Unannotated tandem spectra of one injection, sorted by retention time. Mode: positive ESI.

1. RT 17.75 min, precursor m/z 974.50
965.3121: 0.187
964.3143: 0.267
616.1786: 0.285
560.3143: 0.393
536.3069: 0.211
535.2996: 0.278
534.3004: 1.000
518.3250: 0.175
497.3452: 0.217
496.3439: 0.618

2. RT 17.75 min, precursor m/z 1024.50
1019.6950: 0.273
1018.6885: 0.570
1017.6927: 1.000
1015.6559: 0.151
1014.6495: 0.372
1013.6577: 0.706
560.3114: 0.157
535.2964: 0.234
534.2975: 0.599
518.3215: 0.165

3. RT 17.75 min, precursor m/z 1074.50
1067.6898: 0.170
1065.6797: 0.193
1063.6670: 0.173
1057.6433: 0.434
1056.6359: 0.661
1055.6453: 1.000
561.3123: 0.243
560.3141: 0.541
535.2944: 0.343
534.2991: 0.973

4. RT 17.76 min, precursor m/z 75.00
72.0435: 0.045
69.0426: 0.167
61.0293: 0.109
60.0517: 0.047
59.0486: 1.000
58.8707: 0.055
58.0614: 0.065
53.0015: 0.064

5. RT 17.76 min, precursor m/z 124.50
119.0843: 0.650
118.0860: 1.000
117.0674: 0.154
115.0525: 0.135
91.0539: 0.428
73.0639: 0.137
65.0378: 0.222
59.0706: 0.166
59.0487: 0.321
58.0646: 0.534

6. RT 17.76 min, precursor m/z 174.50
159.1054: 0.175
158.1550: 1.000
158.0962: 0.175
149.0243: 0.752
135.1113: 0.172
135.0461: 0.345
105.0713: 0.243
102.0927: 0.170
93.0659: 0.187
91.0553: 0.198

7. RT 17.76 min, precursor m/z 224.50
222.1123: 0.201
220.1844: 0.340
219.1767: 0.258
217.1685: 0.190
217.1114: 0.252
206.1606: 0.200
205.1611: 0.657
165.0589: 0.215
159.0664: 0.325
149.0252: 1.000

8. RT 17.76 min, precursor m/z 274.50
270.3132: 0.176
256.3012: 0.123
253.2172: 0.055
205.0871: 0.092
150.0272: 0.113
149.0242: 1.000
57.0705: 0.043

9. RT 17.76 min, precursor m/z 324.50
304.2985: 0.117
148.0819: 0.130
147.0792: 1.000
119.0840: 0.098

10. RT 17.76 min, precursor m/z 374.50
372.2625: 0.210
371.2561: 1.000
371.1127: 0.167
353.2454: 0.097
275.2574: 0.136
235.1709: 0.094
149.0238: 0.195
148.0834: 0.225
147.0795: 0.734
107.0707: 0.092

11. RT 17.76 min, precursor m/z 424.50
414.2009: 0.621
411.2819: 0.353
409.2856: 0.269
409.1934: 0.299
407.1896: 0.421
405.1981: 0.235
403.2654: 0.379
403.1484: 0.441
147.0799: 1.000
59.0603: 0.708

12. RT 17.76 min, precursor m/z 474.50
339.2899: 0.047
314.2796: 0.047
313.2753: 0.165
258.1114: 0.069
185.0766: 0.179
184.0729: 1.000
166.0637: 0.051
124.9998: 0.099
104.1066: 0.274
86.0959: 0.069

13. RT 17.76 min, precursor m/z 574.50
568.3373: 0.075
563.3123: 0.084
562.3126: 0.237
561.3118: 0.459
560.3097: 1.000
525.2332: 0.061
502.2362: 0.126
501.2358: 0.354
496.3354: 0.162
162.9544: 0.078

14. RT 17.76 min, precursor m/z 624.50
616.1786: 0.377
612.1819: 0.268
611.1815: 0.395
610.1828: 0.528
561.3094: 0.155
560.3139: 0.472
535.2988: 0.318
534.2976: 1.000
518.3146: 0.154
355.0685: 0.284

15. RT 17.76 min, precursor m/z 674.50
668.1902: 0.126
616.1711: 0.237
560.3077: 0.267
536.3015: 0.147
535.2976: 0.358
534.2968: 1.000
475.2248: 0.134
429.0906: 0.173
184.0756: 0.138
147.0799: 0.216

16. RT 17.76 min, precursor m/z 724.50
705.5834: 0.174
704.5795: 0.608
703.5765: 1.000
560.3145: 0.265
535.2972: 0.110
534.2938: 0.419
475.2224: 0.107
387.0972: 0.206
371.1164: 0.105
184.0746: 0.869

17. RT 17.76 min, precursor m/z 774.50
761.5890: 0.297
760.5828: 0.928
758.5562: 0.295
758.2274: 0.198
757.5499: 0.213
756.5562: 0.289
560.3119: 0.388
535.2986: 0.277
534.2969: 1.000
184.0736: 0.886

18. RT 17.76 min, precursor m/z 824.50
820.5439: 0.149
810.5973: 0.135
807.5789: 0.189
806.5612: 0.432
560.3044: 0.284
535.2929: 0.243
534.2914: 1.000
518.3217: 0.326
496.3379: 0.167
184.0729: 0.185

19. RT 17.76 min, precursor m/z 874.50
868.4835: 0.153
584.3256: 0.128
561.3118: 0.121
560.3108: 0.555
544.3358: 0.330
536.3045: 0.152
535.3011: 0.285
534.3009: 1.000
518.3252: 0.314
475.2248: 0.146

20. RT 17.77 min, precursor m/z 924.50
920.5273: 0.089
910.4811: 0.161
584.3074: 0.102
562.3181: 0.092
561.3196: 0.187
560.3127: 0.473
536.2867: 0.111
535.2936: 0.247
534.2988: 1.000
518.3229: 0.127

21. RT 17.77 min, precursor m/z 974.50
965.3078: 0.168
964.3057: 0.242
617.1874: 0.140
616.1752: 0.277
560.3104: 0.518
544.3478: 0.157
535.3073: 0.259
534.2966: 1.000
518.3301: 0.180
496.3462: 0.493

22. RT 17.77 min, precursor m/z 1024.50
1019.6808: 0.221
1018.6947: 0.548
1017.6846: 1.000
1015.6636: 0.175
1014.6496: 0.431
1013.6545: 0.604
535.2961: 0.147
534.2939: 0.515
518.3184: 0.168
496.3388: 0.147

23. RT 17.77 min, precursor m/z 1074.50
1068.7145: 0.138
1067.7032: 0.174
1065.6671: 0.162
1063.6453: 0.134
1057.6444: 0.249
1056.6329: 0.659
1055.6359: 1.000
560.3083: 0.468
535.2969: 0.230
534.2912: 0.859

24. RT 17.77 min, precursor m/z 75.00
70.0648: 0.096
69.0450: 0.248
67.0528: 0.061
61.0348: 0.093
60.0813: 0.069
60.0483: 0.156
59.0503: 1.000
58.8714: 0.080
53.0033: 0.188
51.0233: 0.046

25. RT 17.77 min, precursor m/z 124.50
121.0311: 0.260
119.0870: 0.653
118.0875: 1.000
115.0567: 0.189
91.0553: 0.304
77.0394: 0.158
65.0393: 0.188
59.0731: 0.247
59.0500: 0.200
58.0656: 0.428

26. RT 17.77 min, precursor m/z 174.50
170.0990: 0.208
158.1568: 0.798
149.0243: 1.000
135.1127: 0.303
135.0469: 0.388
133.0687: 0.267
121.0320: 0.255
105.0716: 0.212
102.0937: 0.228
93.0655: 0.215

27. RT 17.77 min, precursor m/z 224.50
222.1139: 0.191
220.1848: 0.225
217.1071: 0.257
206.1671: 0.167
205.1572: 0.341
177.0568: 0.198
165.0565: 0.195
159.0657: 0.320
149.0232: 1.000
133.1011: 0.208

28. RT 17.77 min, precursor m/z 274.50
270.3149: 0.172
256.3000: 0.123
253.2153: 0.056
205.0848: 0.055
201.0477: 0.043
150.0268: 0.156
149.0232: 1.000
57.0695: 0.048

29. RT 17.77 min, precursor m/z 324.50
304.3017: 0.113
148.0837: 0.229
147.0802: 1.000
119.0853: 0.099

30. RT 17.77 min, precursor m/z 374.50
372.2601: 0.315
371.2569: 1.000
371.1118: 0.147
349.1405: 0.119
275.2559: 0.164
235.1697: 0.129
149.0222: 0.152
148.0839: 0.251
147.0795: 0.655
107.0692: 0.089

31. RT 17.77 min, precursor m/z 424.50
414.2001: 0.621
411.2901: 0.787
409.2100: 0.438
407.1907: 0.515
403.1444: 0.547
393.2859: 0.439
149.0277: 0.391
147.0835: 1.000
112.8971: 0.403
59.0612: 0.702

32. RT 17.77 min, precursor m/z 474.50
419.2576: 0.046
339.2864: 0.043
313.2734: 0.154
258.1101: 0.061
185.0755: 0.160
184.0719: 1.000
166.0625: 0.042
124.9992: 0.084
104.1053: 0.368
86.0956: 0.061

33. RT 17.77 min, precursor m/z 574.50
570.3569: 0.071
563.3071: 0.079
562.3109: 0.247
561.3146: 0.428
560.3087: 1.000
503.2366: 0.070
502.2395: 0.166
501.2379: 0.376
496.3409: 0.130
162.9549: 0.092

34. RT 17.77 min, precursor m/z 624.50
616.1793: 0.386
612.1873: 0.345
611.1882: 0.301
610.1840: 0.689
560.3141: 0.572
535.3032: 0.227
534.2979: 1.000
518.3224: 0.180
356.0715: 0.154
355.0707: 0.459

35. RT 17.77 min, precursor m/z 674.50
616.1813: 0.225
561.3110: 0.163
560.3221: 0.282
536.3007: 0.197
535.2991: 0.311
534.2982: 1.000
518.3243: 0.158
429.0874: 0.206
184.0747: 0.167
147.0825: 0.195

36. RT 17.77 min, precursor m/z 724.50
705.5833: 0.131
704.5845: 0.450
703.5778: 1.000
561.3160: 0.075
560.3124: 0.235
535.2971: 0.087
534.2990: 0.376
387.0909: 0.181
371.1180: 0.076
184.0740: 0.658

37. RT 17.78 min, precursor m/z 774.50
768.5933: 0.240
761.5864: 0.373
760.5867: 1.000
759.5649: 0.251
758.5645: 0.356
756.5527: 0.396
560.3107: 0.416
535.3001: 0.283
534.2955: 0.852
184.0713: 0.962

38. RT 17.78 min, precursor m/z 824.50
811.5902: 0.167
810.6037: 0.224
807.5710: 0.423
806.5593: 0.629
560.3077: 0.443
544.3290: 0.170
535.2971: 0.309
534.2922: 1.000
518.3193: 0.310
184.0728: 0.303

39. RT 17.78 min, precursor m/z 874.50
871.3585: 0.085
859.4620: 0.114
856.5008: 0.117
561.3229: 0.184
560.3149: 0.462
544.3329: 0.312
536.3029: 0.117
535.2968: 0.304
534.2972: 1.000
518.3194: 0.244

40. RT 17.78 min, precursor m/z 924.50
922.6960: 0.123
919.6568: 0.101
908.2619: 0.100
584.3116: 0.110
561.3156: 0.237
560.3104: 0.496
535.2988: 0.274
534.2958: 1.000
518.3238: 0.169
496.3352: 0.112

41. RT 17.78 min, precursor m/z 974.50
966.2872: 0.252
965.3263: 0.175
964.3109: 0.384
616.1780: 0.256
561.3162: 0.245
560.3146: 0.432
536.2939: 0.174
535.3074: 0.266
534.3002: 1.000
496.3407: 0.376

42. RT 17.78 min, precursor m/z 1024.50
1019.6908: 0.217
1018.6917: 0.634
1017.6888: 1.000
1015.6636: 0.157
1014.6509: 0.324
1013.6556: 0.531
560.3089: 0.199
535.2975: 0.202
534.2913: 0.681
496.3400: 0.168

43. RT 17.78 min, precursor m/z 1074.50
1067.7006: 0.245
1065.6895: 0.288
1058.6085: 0.182
1057.6371: 0.209
1056.6509: 0.623
1055.6429: 1.000
560.3115: 0.494
536.3021: 0.171
535.2947: 0.261
534.2917: 0.981

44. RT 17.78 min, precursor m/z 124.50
122.0949: 0.124
119.0877: 0.375
118.0875: 1.000
117.0683: 0.143
91.0557: 0.312
77.0398: 0.135
73.0652: 0.193
59.0729: 0.201
59.0502: 0.344
58.0662: 0.686

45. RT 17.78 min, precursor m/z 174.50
170.0971: 0.141
159.1604: 0.147
158.1546: 1.000
149.0257: 0.516
135.0456: 0.357
133.0680: 0.164
107.0500: 0.140
91.0558: 0.143
77.0384: 0.151
73.0659: 0.167

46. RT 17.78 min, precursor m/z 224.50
222.1134: 0.251
220.1790: 0.199
217.1116: 0.232
211.1682: 0.200
205.1592: 0.560
177.0546: 0.247
165.0537: 0.260
159.0657: 0.268
149.0228: 1.000
93.0693: 0.201

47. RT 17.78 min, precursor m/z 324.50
305.3095: 0.041
304.3020: 0.129
148.0847: 0.201
147.0815: 1.000
119.0862: 0.100

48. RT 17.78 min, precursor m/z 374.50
372.2633: 0.342
371.2588: 1.000
371.1160: 0.158
355.2300: 0.117
353.2446: 0.145
275.2618: 0.181
235.1707: 0.123
149.0243: 0.262
148.0858: 0.202
147.0825: 0.670

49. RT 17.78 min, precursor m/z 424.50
420.3477: 0.342
416.2074: 0.358
414.2037: 0.513
411.2948: 0.617
408.2928: 0.356
402.3440: 0.301
401.2467: 0.333
147.0793: 1.000
85.0296: 0.395
59.0612: 0.580

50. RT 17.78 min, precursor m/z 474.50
419.2551: 0.041
339.2897: 0.056
313.2757: 0.126
258.1104: 0.045
185.0752: 0.182
184.0733: 1.000
124.9998: 0.077
104.1066: 0.312
86.0971: 0.057

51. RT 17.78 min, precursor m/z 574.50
570.3532: 0.075
563.3140: 0.077
562.3126: 0.211
561.3148: 0.435
560.3106: 1.000
502.2419: 0.114
501.2363: 0.369
496.3408: 0.072
184.0728: 0.070
162.9543: 0.085

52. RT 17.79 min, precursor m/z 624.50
617.1833: 0.211
616.1776: 0.367
612.1888: 0.536
611.1868: 0.510
610.1870: 0.714
560.3126: 0.664
535.2976: 0.232
534.2976: 1.000
356.0720: 0.203
355.0730: 0.605

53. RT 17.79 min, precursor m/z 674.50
665.3876: 0.199
659.2675: 0.193
616.1808: 0.263
560.3110: 0.331
536.2969: 0.212
535.2937: 0.316
534.2962: 1.000
429.0889: 0.234
184.0729: 0.205
147.0794: 0.229

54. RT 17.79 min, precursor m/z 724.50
705.5818: 0.104
704.5804: 0.511
703.5765: 1.000
682.4547: 0.072
561.3145: 0.089
560.3188: 0.199
534.2881: 0.391
475.2175: 0.090
387.0909: 0.143
184.0731: 0.698

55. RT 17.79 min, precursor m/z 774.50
768.5771: 0.225
761.5901: 0.593
760.5870: 0.890
760.2249: 0.300
758.5601: 0.406
756.5554: 0.378
560.3122: 0.438
535.2943: 0.213
534.2957: 0.767
184.0749: 1.000

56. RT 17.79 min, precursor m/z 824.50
820.5601: 0.149
810.6133: 0.351
808.5554: 0.177
807.5783: 0.608
806.5706: 0.945
560.3170: 0.468
535.2975: 0.196
534.2948: 1.000
518.3215: 0.327
184.0748: 0.380

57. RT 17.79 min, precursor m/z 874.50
868.4933: 0.136
861.4863: 0.125
562.3171: 0.110
561.3154: 0.129
560.3170: 0.576
544.3445: 0.162
535.3088: 0.403
534.2974: 1.000
518.3296: 0.169
501.2413: 0.125

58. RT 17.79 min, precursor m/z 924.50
922.0224: 0.143
910.4785: 0.142
908.2895: 0.141
562.3117: 0.127
561.3160: 0.149
560.3121: 0.657
535.3007: 0.260
534.2968: 1.000
518.3256: 0.140
496.3430: 0.150

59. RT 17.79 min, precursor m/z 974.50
965.3129: 0.230
964.3096: 0.217
952.4777: 0.124
617.1678: 0.147
616.1733: 0.227
561.3204: 0.115
560.3115: 0.492
535.2997: 0.269
534.2904: 1.000
496.3417: 0.279

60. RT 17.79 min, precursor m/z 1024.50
1019.6943: 0.242
1018.6865: 0.638
1017.6827: 1.000
1015.6730: 0.135
1014.6469: 0.320
1013.6495: 0.312
560.3078: 0.411
535.2952: 0.223
534.2924: 0.688
518.3185: 0.119

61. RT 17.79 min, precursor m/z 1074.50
1067.7024: 0.324
1065.6847: 0.354
1063.6954: 0.243
1057.6525: 0.254
1056.6575: 0.653
1055.6422: 0.990
561.3215: 0.194
560.3109: 0.885
535.3077: 0.331
534.2974: 1.000

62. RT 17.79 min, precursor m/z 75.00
69.0445: 0.105
61.0361: 0.087
60.0815: 0.058
60.0500: 0.109
59.0508: 1.000
58.0311: 0.118
53.0028: 0.164

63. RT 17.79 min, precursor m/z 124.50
121.0278: 0.167
119.0863: 0.604
118.0855: 1.000
117.0693: 0.129
91.0545: 0.456
77.0397: 0.195
65.0389: 0.197
59.0735: 0.204
59.0499: 0.276
58.0651: 0.628

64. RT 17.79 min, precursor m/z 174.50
170.0978: 0.164
162.1115: 0.189
158.1535: 1.000
156.0810: 0.164
152.1449: 0.230
149.0227: 0.502
135.0440: 0.315
130.0618: 0.154
79.0541: 0.183
55.0535: 0.170

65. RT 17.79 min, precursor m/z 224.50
222.1208: 0.387
220.1831: 0.410
217.1083: 0.374
208.1532: 0.273
205.1603: 0.612
195.1225: 0.272
165.0547: 0.281
159.0666: 0.350
149.0214: 1.000
131.0849: 0.277

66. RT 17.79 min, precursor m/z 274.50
270.3160: 0.182
256.3000: 0.112
253.2187: 0.098
205.0854: 0.060
201.0468: 0.045
150.0279: 0.140
149.0241: 1.000

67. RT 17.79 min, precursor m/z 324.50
304.3020: 0.158
148.0841: 0.145
147.0818: 1.000
119.0874: 0.098

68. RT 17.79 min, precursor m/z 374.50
372.2630: 0.249
371.2588: 1.000
349.1382: 0.087
335.2785: 0.131
275.2584: 0.259
235.1665: 0.105
149.0235: 0.252
148.0844: 0.142
147.0803: 0.671
107.0710: 0.130

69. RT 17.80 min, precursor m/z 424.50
416.2127: 0.313
414.1967: 0.414
412.2966: 0.335
411.2859: 0.503
404.1548: 0.295
403.1484: 0.469
353.2490: 0.331
147.0785: 1.000
85.0275: 0.424
59.0607: 0.382

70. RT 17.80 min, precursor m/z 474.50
419.2560: 0.042
339.2910: 0.044
313.2752: 0.141
258.1110: 0.055
185.0767: 0.170
184.0730: 1.000
124.9998: 0.074
105.1108: 0.053
104.1068: 0.309
86.0970: 0.067

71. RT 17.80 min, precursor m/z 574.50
570.3538: 0.113
563.3093: 0.075
562.3119: 0.222
561.3154: 0.432
560.3112: 1.000
502.2383: 0.129
501.2374: 0.364
496.3419: 0.077
184.0736: 0.066
162.9558: 0.088

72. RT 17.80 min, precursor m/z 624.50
616.1763: 0.499
612.1793: 0.419
611.1886: 0.563
610.1866: 0.825
608.3072: 0.263
560.3148: 0.600
544.3362: 0.214
535.3022: 0.199
534.2972: 1.000
355.0733: 0.575

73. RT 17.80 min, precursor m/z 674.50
618.1823: 0.152
616.1795: 0.216
560.3064: 0.458
535.2943: 0.277
534.2917: 1.000
431.0882: 0.154
429.0878: 0.218
341.0139: 0.153
184.0726: 0.175
147.0765: 0.196

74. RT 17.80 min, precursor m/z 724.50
709.4033: 0.174
705.5796: 0.177
704.5735: 0.571
703.5742: 1.000
703.3879: 0.067
682.4675: 0.091
560.3070: 0.169
534.2902: 0.210
387.0909: 0.098
184.0724: 0.681

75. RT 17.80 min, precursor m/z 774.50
762.5925: 0.222
761.5888: 0.582
760.5812: 0.972
758.5647: 0.326
758.2252: 0.201
756.5549: 0.402
560.3110: 0.536
535.2979: 0.177
534.2960: 0.754
184.0735: 1.000

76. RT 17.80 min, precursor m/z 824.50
822.5284: 0.165
812.5964: 0.190
810.5981: 0.371
808.5819: 0.160
807.5803: 0.668
806.5723: 1.000
560.3113: 0.473
535.3039: 0.287
534.2978: 0.796
184.0761: 0.352

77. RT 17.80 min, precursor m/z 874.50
864.4162: 0.158
584.3143: 0.143
561.3210: 0.187
560.3147: 0.954
544.3478: 0.264
535.3022: 0.212
534.2998: 1.000
518.3273: 0.308
496.3462: 0.148
475.2289: 0.145

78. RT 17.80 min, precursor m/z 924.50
921.4788: 0.169
916.5308: 0.180
906.2681: 0.293
562.3293: 0.203
561.3174: 0.246
560.3052: 0.808
536.2971: 0.193
535.2969: 0.223
534.2878: 1.000
518.3229: 0.163

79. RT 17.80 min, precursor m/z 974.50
965.3088: 0.468
964.3057: 0.398
959.4424: 0.278
616.1757: 0.275
561.3117: 0.203
560.3079: 0.814
544.3381: 0.187
535.2877: 0.309
534.2927: 1.000
496.3289: 0.313

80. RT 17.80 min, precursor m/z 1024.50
1019.6918: 0.148
1018.6889: 0.454
1017.6879: 1.000
1014.6434: 0.218
1013.6551: 0.335
1010.6147: 0.120
560.3126: 0.332
536.2930: 0.154
535.3022: 0.217
534.2961: 0.689

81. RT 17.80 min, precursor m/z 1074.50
1067.7007: 0.213
1066.6921: 0.332
1065.6877: 0.245
1057.6300: 0.193
1056.6577: 0.644
1055.6444: 0.982
561.3238: 0.229
560.3143: 0.910
535.3004: 0.294
534.2985: 1.000

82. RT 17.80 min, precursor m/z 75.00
72.0816: 0.044
70.0640: 0.065
69.0441: 0.139
61.0392: 0.069
61.0272: 0.041
60.0809: 0.056
60.0529: 0.074
59.0493: 1.000
56.0395: 0.048
53.0024: 0.076

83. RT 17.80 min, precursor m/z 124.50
121.0281: 0.105
119.0858: 0.427
118.0857: 1.000
91.0538: 0.251
77.0396: 0.105
73.0634: 0.142
65.0390: 0.175
59.0712: 0.209
59.0485: 0.253
58.0658: 0.591

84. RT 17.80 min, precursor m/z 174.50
163.0383: 0.245
162.1123: 0.180
161.0936: 0.188
158.1553: 1.000
158.0949: 0.180
150.0289: 0.190
149.0235: 0.465
135.0996: 0.185
135.0438: 0.411
133.0661: 0.280

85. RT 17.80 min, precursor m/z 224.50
222.1143: 0.262
220.1838: 0.229
219.1768: 0.234
217.1088: 0.328
205.1607: 0.552
165.0551: 0.363
159.0659: 0.394
149.0245: 1.000
129.0721: 0.233
73.0637: 0.255

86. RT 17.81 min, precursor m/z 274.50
271.3208: 0.054
270.3164: 0.247
256.3011: 0.148
254.2238: 0.040
253.2215: 0.124
221.1191: 0.059
205.0876: 0.080
150.0291: 0.151
149.0243: 1.000
57.0707: 0.043

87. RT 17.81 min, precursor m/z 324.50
305.3071: 0.045
304.3035: 0.167
148.0850: 0.121
147.0819: 1.000
119.0858: 0.110

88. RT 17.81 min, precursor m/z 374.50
372.2547: 0.280
371.2547: 1.000
371.1103: 0.124
355.2144: 0.153
335.2714: 0.130
275.2539: 0.278
149.0229: 0.242
148.0829: 0.156
147.0797: 0.564
107.0709: 0.154

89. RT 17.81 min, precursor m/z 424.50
421.2732: 0.426
414.2023: 0.606
411.2874: 0.668
407.1921: 0.410
403.1451: 0.607
397.3228: 0.437
147.0769: 1.000
112.8953: 0.393
85.0279: 0.650
59.0604: 0.817

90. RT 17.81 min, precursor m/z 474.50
339.2919: 0.063
313.2762: 0.129
258.1131: 0.055
185.0786: 0.151
184.0746: 1.000
166.0644: 0.049
125.0011: 0.088
104.1081: 0.327
86.0977: 0.073

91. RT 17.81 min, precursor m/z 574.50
571.3548: 0.069
570.3541: 0.133
562.3140: 0.209
561.3140: 0.376
560.3101: 1.000
502.2420: 0.104
501.2365: 0.255
496.3375: 0.074
184.0732: 0.060
162.9564: 0.069

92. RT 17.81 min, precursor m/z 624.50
617.1726: 0.280
616.1766: 0.592
612.1790: 0.354
611.1779: 0.647
610.1782: 0.935
608.2990: 0.280
561.3129: 0.286
560.3069: 0.737
534.2942: 1.000
355.0675: 0.590

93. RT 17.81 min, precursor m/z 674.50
666.4073: 0.149
665.3807: 0.272
616.1799: 0.270
560.3144: 0.350
535.3056: 0.205
534.2916: 1.000
429.0895: 0.260
341.0189: 0.173
184.0732: 0.202
147.0810: 0.165

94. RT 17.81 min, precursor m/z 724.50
711.3798: 0.060
705.5756: 0.144
704.5815: 0.468
703.5777: 1.000
682.4618: 0.071
560.3074: 0.209
535.2968: 0.091
534.3004: 0.175
387.0910: 0.073
184.0746: 0.649

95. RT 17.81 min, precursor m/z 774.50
772.5724: 0.271
761.5948: 0.479
760.5821: 0.828
759.5822: 0.259
758.5788: 0.311
757.5605: 0.315
756.5558: 0.443
560.3119: 0.388
534.2950: 0.571
184.0753: 1.000

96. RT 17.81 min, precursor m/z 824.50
820.5157: 0.118
811.6146: 0.172
810.5923: 0.404
807.5682: 0.543
806.5663: 1.000
560.3118: 0.503
535.3005: 0.218
534.2951: 0.676
518.3307: 0.150
184.0730: 0.328

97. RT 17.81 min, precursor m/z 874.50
872.4122: 0.173
868.5042: 0.257
660.4574: 0.157
561.3071: 0.285
560.3021: 0.919
544.3384: 0.346
536.2886: 0.234
535.2924: 0.399
534.2920: 1.000
431.1303: 0.240

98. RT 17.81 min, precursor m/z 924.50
920.5644: 0.167
911.3641: 0.231
906.5255: 0.166
562.3236: 0.172
561.3101: 0.259
560.3055: 0.731
544.3315: 0.154
535.2920: 0.342
534.2931: 1.000
501.2315: 0.162

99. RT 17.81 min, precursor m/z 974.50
966.3284: 0.180
965.3205: 0.287
964.3163: 0.301
617.1728: 0.183
616.1765: 0.356
561.3126: 0.262
560.3064: 0.788
544.3406: 0.183
535.3013: 0.267
534.2946: 1.000

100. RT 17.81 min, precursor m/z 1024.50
1019.6744: 0.462
1018.6913: 0.829
1017.6941: 1.000
1014.6580: 0.448
1013.6557: 0.297
561.3121: 0.207
560.3140: 0.710
535.3015: 0.304
534.3004: 0.799
522.3626: 0.232

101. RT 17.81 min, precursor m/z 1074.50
1067.6741: 0.321
1066.6870: 0.254
1065.6783: 0.365
1064.6792: 0.193
1063.8640: 0.186
1056.6388: 0.521
1055.6411: 0.771
560.3109: 0.748
535.2926: 0.234
534.2957: 1.000

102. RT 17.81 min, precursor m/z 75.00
70.0710: 0.055
69.0452: 0.235
60.0529: 0.073
59.0502: 1.000
58.8824: 0.045
53.0026: 0.096

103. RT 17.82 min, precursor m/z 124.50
121.0303: 0.173
119.0859: 0.400
118.0864: 1.000
93.0387: 0.125
91.0543: 0.222
73.0633: 0.127
65.0398: 0.219
59.0729: 0.160
59.0484: 0.322
58.0655: 0.647

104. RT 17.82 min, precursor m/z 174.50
158.1542: 1.000
158.0983: 0.246
156.0888: 0.222
149.0228: 0.909
135.0992: 0.251
135.0428: 0.506
133.0613: 0.305
118.0911: 0.229
105.0663: 0.279
93.0653: 0.332

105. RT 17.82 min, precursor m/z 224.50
222.1146: 0.313
219.1741: 0.248
205.1598: 0.658
203.1477: 0.266
177.0564: 0.228
165.0571: 0.414
159.0649: 0.260
149.0252: 1.000
91.0573: 0.236
77.0386: 0.230

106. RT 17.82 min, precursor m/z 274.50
270.3177: 0.228
256.3011: 0.123
253.2186: 0.150
221.1200: 0.052
205.0883: 0.075
150.0289: 0.119
149.0253: 1.000
57.0718: 0.043

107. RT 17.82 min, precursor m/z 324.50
317.2126: 0.052
305.3011: 0.077
304.3011: 0.188
148.0832: 0.125
147.0799: 1.000
119.0857: 0.094

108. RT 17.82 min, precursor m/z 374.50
372.2595: 0.348
371.2603: 1.000
371.1184: 0.131
355.0771: 0.120
275.2598: 0.242
235.1693: 0.141
149.0236: 0.224
148.0848: 0.141
147.0817: 0.472
107.0688: 0.114

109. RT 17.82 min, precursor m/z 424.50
411.2856: 0.504
409.2762: 0.377
403.1407: 0.655
395.2939: 0.597
367.2972: 0.436
295.1071: 0.418
185.1211: 0.444
147.0796: 1.000
85.0295: 0.943
59.0616: 0.740

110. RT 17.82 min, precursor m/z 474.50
339.2899: 0.053
313.2762: 0.104
258.1120: 0.044
185.0769: 0.124
184.0741: 1.000
125.0019: 0.062
104.1068: 0.312
86.0967: 0.054

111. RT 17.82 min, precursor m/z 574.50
570.3535: 0.168
563.3124: 0.094
562.3102: 0.238
561.3129: 0.432
560.3098: 1.000
503.2371: 0.091
502.2415: 0.122
501.2363: 0.351
496.3365: 0.075
162.9558: 0.075

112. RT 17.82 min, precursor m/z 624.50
617.1800: 0.226
616.1686: 0.662
612.1841: 0.540
611.1846: 0.620
610.1827: 1.000
608.3104: 0.359
561.3189: 0.254
560.3106: 0.651
534.2899: 0.740
355.0678: 0.569

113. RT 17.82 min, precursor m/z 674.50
665.3821: 0.565
616.1788: 0.487
561.3351: 0.282
560.3047: 0.656
535.3015: 0.284
534.2957: 1.000
429.0866: 0.410
355.0726: 0.340
341.0188: 0.345
184.0758: 0.531

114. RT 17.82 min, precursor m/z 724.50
721.4969: 0.076
709.4187: 0.100
705.5729: 0.156
704.5759: 0.530
703.5729: 1.000
682.4664: 0.083
560.3060: 0.207
534.2962: 0.255
185.0759: 0.079
184.0741: 0.801

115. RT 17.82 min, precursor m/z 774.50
761.5922: 0.411
760.5869: 1.000
759.2280: 0.241
758.5760: 0.245
758.2267: 0.401
757.5717: 0.236
756.5555: 0.356
560.3156: 0.245
534.3026: 0.365
184.0753: 0.864

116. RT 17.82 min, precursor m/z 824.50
822.5383: 0.184
820.5539: 0.154
810.6090: 0.249
808.5775: 0.205
807.5646: 0.465
806.5649: 1.000
561.3034: 0.155
560.3124: 0.301
534.2924: 0.540
184.0723: 0.302

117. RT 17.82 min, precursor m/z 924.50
916.5229: 0.143
915.9846: 0.142
911.3671: 0.181
910.4683: 0.219
906.2854: 0.167
561.3182: 0.152
560.3060: 0.521
536.2948: 0.149
535.2987: 0.206
534.2932: 1.000

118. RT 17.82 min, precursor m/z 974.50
964.2888: 0.221
952.5070: 0.211
692.3699: 0.180
617.1959: 0.165
616.1739: 0.474
561.3215: 0.223
560.3104: 1.000
535.3010: 0.195
534.3010: 0.648
518.3300: 0.232

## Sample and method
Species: Homo sapiens
Acquired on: TripleTOF 5600+
Run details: clinical group: NASH without carcinoma; method: SWATH positive mode; material: serum
Dataset: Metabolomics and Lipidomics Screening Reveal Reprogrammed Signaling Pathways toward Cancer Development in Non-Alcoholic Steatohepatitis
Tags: NASH, HCC, Cancer, Metabolomics
